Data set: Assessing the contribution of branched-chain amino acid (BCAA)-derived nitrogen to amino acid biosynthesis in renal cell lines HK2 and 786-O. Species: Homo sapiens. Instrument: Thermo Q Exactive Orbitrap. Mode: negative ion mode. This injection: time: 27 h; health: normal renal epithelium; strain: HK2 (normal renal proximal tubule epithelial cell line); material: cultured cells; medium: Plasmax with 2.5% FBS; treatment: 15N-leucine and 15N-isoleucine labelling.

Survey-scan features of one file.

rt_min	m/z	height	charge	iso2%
16.66	156.942	8.5e5	-	-
16.71	76.970	2.0e5	-	-
16.71	125.900	1.9e5	-	-
16.75	93.001	2.9e5	-	-
16.75	134.961	2.2e5	-	-
16.75	452.808	6.2e4	-	-
16.77	129.092	5.6e5	-	-
16.79	146.965	7.5e5	-	-
16.86	94.993	7.7e5	-	-
16.88	114.056	1.6e5	-	-
16.92	129.092	5.3e5	-	-
16.94	117.928	2.1e5	-	-
16.94	76.970	2.0e5	-	-
16.94	125.900	2.0e5	-	-
16.94	120.972	1.8e5	-	-
16.99	156.942	9.7e5	-	-
16.99	122.967	2.9e5	-	-
16.99	94.964	1.1e5	-	-
17.01	129.092	5.4e5	-	-
17.07	341.868	6.6e4	-	-
17.09	121.029	6.9e5	-	-
17.09	145.123	1.9e5	-	-
17.09	172.969	8.9e4	-	-
17.09	115.003	8.8e4	-	-
17.11	160.949	6.3e4	-	-
17.13	118.009	8.6e4	-	-
17.13	361.864	5.7e4	-	-
17.16	219.186	8.3e4	-	-
17.16	308.882	7.4e4	-	-
17.18	94.993	8.5e5	-	-
17.18	129.055	2.0e5	-	-
17.18	125.899	1.8e5	-	-
17.18	116.959	1.5e5	-	-
17.18	99.926	1.1e5	-	-
17.20	115.040	2.4e5	-	-
17.20	76.970	1.7e5	-	-
17.20	414.846	6.2e4	-	-
17.24	94.993	8.3e5	-	-
17.24	160.849	6.1e4	-	-
17.26	123.902	6.5e5	-	-
